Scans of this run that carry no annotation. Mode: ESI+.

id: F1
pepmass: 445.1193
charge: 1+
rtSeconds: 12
mz: [429.088, 143.028, 262.798, 341.018, 359.027, 343.248, 199.847, 348.955, 353.192, 314.699, 307.668, 341.691, 283.879, 314.867]
rel_int: [100, 17, 16, 13, 11, 11, 11, 10, 9, 9, 9, 7, 7, 6]

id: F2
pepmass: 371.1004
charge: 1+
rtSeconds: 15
mz: [355.069, 191.768, 314.809, 343.260, 262.808, 143.036, 307.681, 314.850, 199.847, 348.992, 163.194, 341.702, 156.981, 245.808]
rel_int: [100, 14, 14, 13, 12, 12, 12, 10, 9, 9, 7, 6, 6, 6]

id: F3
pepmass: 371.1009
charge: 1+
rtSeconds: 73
mz: [355.069, 343.263, 262.807, 143.025, 348.947, 307.664, 341.653, 314.704, 314.837, 314.898, 332.166, 353.182, 190.243, 143.934]
rel_int: [100, 16, 15, 14, 10, 10, 8, 8, 7, 7, 7, 7, 7, 6]

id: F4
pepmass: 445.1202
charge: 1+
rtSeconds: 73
mz: [429.088, 262.797, 343.251, 143.024, 348.927, 156.970, 341.017, 226.178, 199.847, 229.855, 359.024, 345.912, 378.415, 185.094]
rel_int: [100, 14, 13, 13, 10, 10, 9, 9, 8, 8, 8, 6, 6, 6]

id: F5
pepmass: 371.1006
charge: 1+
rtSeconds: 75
mz: [355.069, 262.806, 343.255, 143.024, 314.886, 348.919, 199.844, 314.685, 211.078, 170.972, 127.064, 245.125, 185.869, 91.930]
rel_int: [100, 13, 11, 10, 8, 7, 7, 6, 6, 6, 5, 5, 5, 5]

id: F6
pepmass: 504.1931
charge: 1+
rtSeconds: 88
mz: [389.130, 467.213, 343.257, 262.807, 143.030, 371.121, 486.178, 307.673, 474.927, 199.850, 156.975, 168.197, 271.090, 314.768]
rel_int: [100, 32, 17, 16, 14, 12, 12, 11, 10, 10, 9, 8, 7, 6]

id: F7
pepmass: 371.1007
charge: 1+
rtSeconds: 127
mz: [355.069, 343.252, 262.808, 143.020, 314.742, 168.196, 353.168, 199.849, 314.945, 283.774, 170.963, 236.727, 147.171, 156.964]
rel_int: [100, 12, 11, 11, 8, 7, 6, 6, 6, 5, 5, 5, 5, 5]

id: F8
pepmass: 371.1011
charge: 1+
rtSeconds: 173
mz: [355.069, 143.029, 343.245, 262.797, 307.668, 199.851, 314.874, 156.976, 314.677, 168.190, 236.827, 315.002, 296.680, 91.862]
rel_int: [100, 13, 13, 10, 9, 7, 7, 7, 6, 6, 6, 6, 5, 5]

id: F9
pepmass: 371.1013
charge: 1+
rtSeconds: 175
mz: [355.069, 143.027, 343.258, 262.806, 199.850, 314.799, 133.044, 156.974, 348.926, 341.411, 315.236, 314.999, 170.941, 325.705]
rel_int: [100, 12, 11, 11, 9, 8, 7, 7, 7, 6, 5, 5, 5, 5]

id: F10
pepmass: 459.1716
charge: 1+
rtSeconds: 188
mz: [326.134, 197.092, 283.074, 194.026, 441.161, 343.259, 262.809, 143.025, 315.004, 190.774, 348.927, 353.185, 199.850, 341.661]
rel_int: [100, 41, 32, 16, 13, 11, 11, 9, 9, 8, 8, 7, 7, 6]

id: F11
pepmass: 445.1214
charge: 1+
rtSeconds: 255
mz: [429.088, 262.793, 343.241, 307.678, 315.019, 199.847, 359.027, 348.934, 314.920, 143.031, 314.760, 156.976, 341.413, 314.807]
rel_int: [100, 17, 14, 14, 13, 12, 11, 11, 11, 9, 8, 8, 7, 7]

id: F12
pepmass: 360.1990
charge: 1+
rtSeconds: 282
mz: [265.106, 325.092, 307.080, 239.091, 283.117, 143.031, 149.059, 343.258, 262.807, 307.680, 199.847, 156.977, 314.831, 314.681]
rel_int: [100, 10, 10, 9, 9, 8, 8, 8, 7, 7, 6, 6, 6, 5]

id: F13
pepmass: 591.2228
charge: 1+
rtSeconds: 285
mz: [407.132, 467.206, 572.109, 412.032, 343.253, 262.805, 341.670, 307.670, 199.849, 314.737, 314.677, 156.974, 474.911, 425.147]
rel_int: [100, 33, 27, 19, 15, 12, 11, 10, 10, 9, 8, 8, 8, 7]

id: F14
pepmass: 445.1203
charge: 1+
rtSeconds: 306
mz: [429.088, 143.020, 343.262, 199.849, 156.965, 262.805, 353.172, 341.014, 314.768, 341.698, 348.895, 296.206, 314.884, 395.297]
rel_int: [100, 19, 15, 12, 10, 10, 10, 9, 9, 9, 8, 7, 7, 7]

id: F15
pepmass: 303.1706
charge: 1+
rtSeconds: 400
mz: [180.102, 215.115, 215.090, 262.807, 171.065, 261.121, 216.097, 70.921, 143.030, 156.978, 199.845]
rel_int: [100, 26, 16, 9, 7, 7, 6, 6, 5, 5, 5]

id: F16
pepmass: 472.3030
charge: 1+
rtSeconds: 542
mz: [454.291, 467.223, 262.815, 143.029, 343.269, 307.671, 199.845, 156.975, 314.791, 314.914, 315.040, 341.724, 170.974, 254.731]
rel_int: [100, 35, 15, 15, 14, 9, 9, 8, 8, 8, 7, 7, 7, 6]

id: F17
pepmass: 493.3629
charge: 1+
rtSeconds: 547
mz: [449.308, 467.211, 143.027, 307.667, 474.930, 343.259, 262.809, 199.844, 156.973, 314.982, 353.188, 314.802, 341.688, 448.305]
rel_int: [100, 27, 13, 12, 12, 11, 11, 9, 8, 8, 8, 7, 7, 7]

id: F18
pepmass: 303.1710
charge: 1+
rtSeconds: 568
mz: [180.101, 173.056, 143.022, 70.921, 262.807, 76.915, 199.848, 190.838, 262.869, 286.797, 103.877, 125.092, 163.170]
rel_int: [100, 14, 10, 9, 9, 9, 8, 7, 6, 5, 5, 5, 4]

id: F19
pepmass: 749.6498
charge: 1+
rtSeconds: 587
mz: [375.329, 467.199, 572.139, 672.762, 343.247, 307.682, 474.931, 262.798, 199.847, 683.884, 353.210, 315.195, 341.685, 315.017]
rel_int: [100, 20, 20, 17, 10, 9, 8, 8, 7, 6, 5, 5, 5, 5]

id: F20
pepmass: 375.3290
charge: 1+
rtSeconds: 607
mz: [313.237, 211.205, 343.241, 143.024, 262.796]
rel_int: [100, 23, 4, 4, 4]

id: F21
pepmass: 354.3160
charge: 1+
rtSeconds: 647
mz: [331.302, 313.292, 274.143, 343.264, 262.809, 143.031, 307.675, 156.977, 314.991, 190.803, 199.844, 341.729, 315.188, 319.301]
rel_int: [100, 28, 17, 15, 15, 12, 12, 12, 11, 11, 10, 10, 10, 10]

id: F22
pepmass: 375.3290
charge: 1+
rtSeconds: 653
mz: [313.237, 341.655, 211.205, 191.772, 262.803, 343.250, 143.037, 190.812, 348.899, 307.684, 199.844, 315.020, 314.964, 190.792]
rel_int: [100, 41, 24, 17, 15, 14, 11, 10, 9, 9, 8, 8, 7, 7]

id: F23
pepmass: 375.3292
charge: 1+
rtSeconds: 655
mz: [313.237, 211.206, 262.815, 191.770, 143.034, 343.264, 156.981, 314.996, 199.849, 353.207, 307.684, 306.685, 262.881, 333.885]
rel_int: [100, 15, 14, 13, 10, 8, 8, 8, 8, 7, 7, 5, 5, 5]

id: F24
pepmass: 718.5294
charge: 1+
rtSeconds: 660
mz: [701.503, 572.090, 467.227, 672.804, 547.330, 343.268, 262.814, 474.890, 315.019, 683.846, 199.842, 341.690, 348.908, 617.667]
rel_int: [100, 26, 24, 18, 14, 12, 11, 11, 11, 7, 7, 7, 7, 7]

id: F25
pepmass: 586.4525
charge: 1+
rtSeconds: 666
mz: [569.424, 467.196, 572.108, 415.255, 343.250, 243.233, 287.258, 307.668, 262.798, 525.401, 156.973]
rel_int: [100, 11, 11, 8, 6, 5, 5, 5, 5, 5, 4]

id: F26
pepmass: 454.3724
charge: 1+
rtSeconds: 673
mz: [437.346, 343.260, 262.806, 348.885, 143.026, 199.847, 315.041, 315.116, 170.952, 314.985, 314.787, 341.237, 314.832, 191.776]
rel_int: [100, 9, 8, 8, 8, 7, 6, 6, 6, 5, 5, 4, 4, 4]

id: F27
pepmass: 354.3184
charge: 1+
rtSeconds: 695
mz: [331.302, 341.658, 313.291, 343.272, 143.031, 262.816, 314.940, 199.846, 307.674, 285.010, 274.142, 156.976, 295.281, 348.920]
rel_int: [100, 45, 33, 18, 16, 15, 13, 12, 11, 10, 9, 9, 9, 8]

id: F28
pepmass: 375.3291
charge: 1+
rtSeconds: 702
mz: [313.237, 211.205, 262.799, 343.250, 143.026, 199.845, 156.971, 307.663, 314.897, 314.959, 348.932, 170.976, 190.776, 168.192]
rel_int: [100, 23, 15, 14, 12, 12, 11, 10, 10, 10, 8, 7, 7, 7]

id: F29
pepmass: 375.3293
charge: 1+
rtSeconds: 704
mz: [313.237, 262.803, 211.206, 143.024, 343.251, 199.844, 341.698, 307.665, 314.832, 314.922, 314.726, 168.194, 348.924]
rel_int: [100, 21, 20, 13, 13, 11, 10, 9, 9, 9, 8, 7, 7]

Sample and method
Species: Homo sapiens
Acquired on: LTQ Orbitrap
Study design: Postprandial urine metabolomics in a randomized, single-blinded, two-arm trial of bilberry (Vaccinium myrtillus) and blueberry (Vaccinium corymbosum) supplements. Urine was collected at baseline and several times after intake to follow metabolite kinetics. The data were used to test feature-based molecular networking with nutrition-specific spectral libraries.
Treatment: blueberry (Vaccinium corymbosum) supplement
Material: urine
Method: positive ionization, DDA, LTQ Orbitrap
Time: 360 min
Title: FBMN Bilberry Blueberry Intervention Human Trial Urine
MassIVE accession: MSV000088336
